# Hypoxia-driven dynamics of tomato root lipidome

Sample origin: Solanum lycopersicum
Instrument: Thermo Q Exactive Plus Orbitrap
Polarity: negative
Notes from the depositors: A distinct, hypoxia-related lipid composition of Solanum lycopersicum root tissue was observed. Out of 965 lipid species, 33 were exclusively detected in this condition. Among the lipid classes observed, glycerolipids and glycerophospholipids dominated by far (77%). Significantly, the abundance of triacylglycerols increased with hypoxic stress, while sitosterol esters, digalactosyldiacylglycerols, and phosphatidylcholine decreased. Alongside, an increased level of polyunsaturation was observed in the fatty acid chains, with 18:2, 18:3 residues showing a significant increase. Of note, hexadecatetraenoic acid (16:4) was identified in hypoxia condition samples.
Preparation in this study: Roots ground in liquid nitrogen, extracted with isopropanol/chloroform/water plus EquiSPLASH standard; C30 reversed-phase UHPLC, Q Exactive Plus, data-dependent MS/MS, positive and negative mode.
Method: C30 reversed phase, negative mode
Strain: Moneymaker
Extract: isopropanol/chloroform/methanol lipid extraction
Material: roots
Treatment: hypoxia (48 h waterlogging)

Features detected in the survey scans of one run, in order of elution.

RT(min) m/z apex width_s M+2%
28.70 248.960 5.5e6 139 -
28.79 795.760 1.3e6 6 19
28.81 197.963 1.6e6 76 2
29.56 100.932 1.1e6 54 -
29.88 134.893 1.2e6 98 -
30.28 212.849 8.4e5 163 -
30.49 113.988 7.3e5 19 -
30.62 195.810 1.0e6 97 -
30.75 197.807 1.3e6 101 -
30.83 226.978 4.6e6 635 -
30.83 100.932 8.5e5 38 -
31.09 100.932 8.4e5 21 -
31.46 100.932 9.2e5 9 -
31.58 100.932 8.5e5 8 -
31.67 100.932 8.8e5 34 -
31.77 113.988 7.8e5 21 -
31.84 134.893 7.9e5 13 -
32.18 132.922 1.3e6 5 -
32.21 100.932 8.4e5 13 -
32.30 113.987 7.6e5 23 -
32.40 132.922 1.3e6 16 -
32.58 100.932 9.5e5 18 -
32.81 100.932 8.3e5 9 -
32.81 113.987 7.8e5 43 -
32.93 100.932 9.0e5 26 -
33.08 132.922 1.3e6 200 -
33.41 100.932 7.9e5 13 -
33.53 113.987 8.0e5 13 -
33.77 100.932 8.1e5 4 -
33.81 113.987 8.1e5 25 -
34.24 100.932 8.4e5 58 -
34.35 113.987 7.8e5 10 -
34.59 113.987 7.7e5 12 -
34.79 100.932 7.3e5 6 -
35.01 112.984 3.7e7 684 -
35.01 100.932 8.1e5 13 -
35.11 100.932 7.9e5 6 -
35.32 100.932 7.7e5 21 -
35.34 113.987 7.8e5 13 -
35.52 113.988 8.5e5 12 -
